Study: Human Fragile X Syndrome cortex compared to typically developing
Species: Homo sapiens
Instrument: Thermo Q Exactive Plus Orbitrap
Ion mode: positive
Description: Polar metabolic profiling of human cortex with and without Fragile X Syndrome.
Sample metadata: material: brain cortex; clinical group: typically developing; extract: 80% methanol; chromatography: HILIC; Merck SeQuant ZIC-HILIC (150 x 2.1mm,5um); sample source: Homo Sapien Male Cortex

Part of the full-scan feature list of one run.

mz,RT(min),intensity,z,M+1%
98.985,5.98,9.6e5,-,-
159.092,5.98,8.0e5,-,-
821.887,6.00,5.4e6,1,25
158.027,6.00,1.4e6,-,-
137.046,6.03,1.8e7,-,-
171.149,6.03,3.8e6,-,-
144.982,6.03,8.5e5,-,-
201.087,6.10,6.6e6,1,9
158.027,6.10,2.1e6,1,6
184.060,6.10,1.1e6,1,9
176.038,6.12,4.8e6,1,6
88.076,6.12,2.9e6,-,-
138.055,6.12,2.7e6,-,-
139.050,6.12,9.1e5,-,-
130.159,6.15,1.4e6,1,12
162.112,6.15,1.4e6,1,9
282.119,6.20,2.8e6,1,14
113.108,6.20,2.6e6,-,-
186.076,6.20,1.4e6,1,10
119.016,6.20,8.6e5,-,-
222.097,6.20,8.1e5,1,10
170.092,6.22,3.0e6,-,-
204.087,6.22,2.6e6,-,-
224.128,6.22,1.7e6,1,14
275.123,6.22,1.6e6,1,13
139.050,6.22,1.1e6,1,7
112.051,6.22,7.4e5,1,6
72.081,6.24,3.9e6,-,-
74.097,6.24,3.0e6,-,-
244.079,6.24,2.2e6,-,-
838.913,6.24,1.3e6,-,-
113.108,6.27,2.7e6,-,-
139.123,6.27,1.7e6,-,-
111.092,6.27,1.3e6,1,8
130.086,6.27,7.4e5,-,-
132.102,6.29,2.7e6,-,-
86.097,6.29,1.5e6,-,-
157.061,6.34,9.8e5,1,8
160.060,6.36,2.0e6,1,8
227.114,6.36,7.6e5,-,-
72.081,6.39,1.6e7,-,-
194.048,6.39,7.3e6,-,-
187.108,6.39,7.1e6,1,10
203.139,6.39,2.2e6,1,8
104.071,6.41,2.9e6,-,-
146.027,6.41,1.7e6,1,6
214.091,6.41,7.0e5,-,-
216.030,6.44,1.3e6,1,7
124.087,6.46,1.8e6,1,8
170.092,6.49,9.5e6,1,7
138.055,6.49,1.3e6,-,-
267.058,6.49,7.8e5,1,12
212.095,6.51,1.5e7,-,-
84.081,6.51,7.5e5,-,-
130.086,6.53,3.1e6,1,7
73.085,6.53,1.7e6,-,-
310.176,6.53,1.4e6,1,19
116.071,6.56,5.8e7,-,-
72.081,6.56,3.6e7,1,5
257.124,6.56,7.3e5,-,-
118.086,6.58,6.3e7,1,0
119.090,6.58,3.6e6,1,2
70.066,6.61,5.4e6,-,-
217.118,6.61,2.2e6,1,11
234.077,6.63,2.1e6,1,10
631.122,6.63,8.3e5,1,27
111.092,6.65,1.0e6,-,-
74.097,6.70,2.9e6,-,-
116.071,6.72,2.2e8,-,-
182.081,6.75,3.8e6,-,-
162.112,6.75,2.1e6,-,-
70.066,6.77,1.7e7,1,7
136.076,6.77,2.0e6,-,-
139.123,6.77,1.6e6,-,-
117.068,6.77,1.0e6,-,-
116.083,6.77,8.4e5,-,-
322.054,6.77,6.7e5,1,14
170.092,6.80,4.3e6,-,-
189.123,6.80,1.5e6,1,9
241.154,6.80,1.3e6,1,13
306.081,6.80,1.1e6,1,12
152.057,6.80,1.1e6,1,7
70.066,6.84,1.8e7,1,9
116.071,6.87,3.1e8,1,0
162.112,6.87,3.7e7,-,-
182.081,6.87,1.4e7,-,-
114.067,6.87,2.9e6,-,-
157.079,6.87,1.5e6,-,-
155.154,6.87,1.4e6,-,-
215.154,6.87,1.2e6,-,-
91.055,6.87,1.0e6,-,-
70.066,6.89,2.1e7,1,8
117.074,6.89,1.7e7,1,2
170.092,6.92,5.4e6,-,-
116.067,6.92,2.3e6,1,4
119.049,6.92,2.1e6,-,-
147.044,6.92,1.9e6,-,-
206.102,6.92,1.1e6,1,10
117.068,6.94,1.0e6,-,-
116.083,6.94,6.7e5,-,-
229.154,6.99,4.7e6,1,13
163.053,6.99,1.7e6,1,9
250.051,6.99,9.4e5,1,10
123.044,7.01,4.2e6,1,8
74.097,7.01,3.6e6,-,-
147.044,7.01,2.7e6,1,10
213.098,7.01,1.8e6,-,-
95.050,7.01,1.0e6,-,-
162.112,7.04,1.8e8,1,8
182.081,7.04,2.8e7,1,11
136.076,7.04,1.1e7,1,9
165.055,7.04,9.3e6,1,9
119.049,7.04,3.0e6,1,10
113.108,7.06,2.3e6,-,-
91.055,7.06,2.3e6,1,10
88.076,7.08,3.0e6,-,-
201.123,7.11,1.0e6,1,11
224.058,7.11,7.6e5,-,-
122.081,7.13,4.2e6,1,5
162.105,7.13,1.7e6,-,-
175.058,7.13,1.5e6,-,-
162.103,7.16,8.4e5,-,-
162.112,7.20,3.0e8,1,8
160.133,7.20,5.0e6,-,-
385.128,7.20,3.1e6,1,16
139.123,7.20,1.3e6,-,-
163.110,7.20,1.1e6,-,-
102.092,7.20,9.3e5,-,-
146.118,7.23,9.5e6,1,8
123.055,7.23,1.3e6,-,-
86.097,7.23,1.1e6,-,-
162.118,7.25,1.9e6,1,10
162.106,7.25,1.7e6,-,-
162.122,7.25,7.0e5,-,-
213.123,7.28,1.3e6,-,-
173.092,7.30,9.2e6,1,8
171.149,7.30,3.9e6,-,-
244.129,7.30,2.0e6,1,12
88.076,7.32,2.9e6,-,-
148.043,7.32,1.0e6,-,-
243.109,7.32,9.5e5,1,10
175.108,7.32,8.2e5,-,-
166.053,7.35,1.8e6,1,6
203.053,7.44,1.2e6,1,7
203.103,7.47,2.6e6,1,9
104.071,7.47,2.4e6,1,5
262.128,7.49,2.6e6,1,12
247.058,7.49,1.8e6,1,7
98.985,7.49,1.2e6,-,-
116.071,7.59,1.0e7,1,6
74.097,7.59,3.9e6,-,-
113.108,7.59,2.5e6,-,-
72.081,7.59,1.4e6,-,-
137.046,7.59,1.3e6,-,-
70.066,7.59,7.3e5,-,-
254.069,7.61,1.8e6,1,9
122.027,7.61,7.7e5,-,-
174.087,7.64,4.0e6,-,-
139.123,7.64,1.2e6,-,-
241.129,7.64,7.1e5,1,12
205.068,7.66,1.2e7,1,7
233.063,7.66,2.7e6,1,7
111.092,7.66,1.6e6,-,-
183.086,7.71,7.7e5,-,-
120.066,7.73,3.8e6,-,-
260.171,7.73,1.3e6,1,13
247.140,7.76,4.1e6,1,10
191.103,7.76,2.5e6,1,9
146.165,7.78,7.8e5,-,-
176.092,7.81,3.0e6,1,9
215.154,7.81,1.3e6,1,16
203.223,7.81,1.3e6,-,-
332.095,7.81,1.1e6,1,14
119.086,7.81,6.9e5,-,-
114.066,7.83,3.5e6,-,-
274.092,7.83,2.7e6,1,14
310.113,7.83,2.3e6,1,11
292.102,7.83,1.6e6,1,14
185.111,7.83,7.5e5,-,-
90.055,7.85,7.0e6,-,-
156.077,7.88,5.3e7,1,8
120.066,7.88,1.4e7,1,5
336.087,7.88,2.3e6,1,12
95.061,7.88,7.5e5,-,-
104.107,7.90,6.0e6,1,5
133.074,7.90,4.7e6,-,-
74.061,7.90,4.4e6,-,-
102.055,7.90,4.2e6,1,4
280.092,7.90,2.6e6,-,-
258.110,7.93,1.9e8,1,8
110.072,7.93,2.1e7,1,6
114.066,7.93,7.6e6,-,-
132.070,7.93,4.6e6,-,-
132.069,7.93,1.4e6,-,-
178.059,7.93,1.1e6,-,-
93.045,7.93,1.1e6,-,-
184.073,7.93,1.0e6,-,-
118.086,7.95,6.0e6,-,-
348.070,7.95,1.3e6,1,13
343.164,7.95,9.1e5,-,-
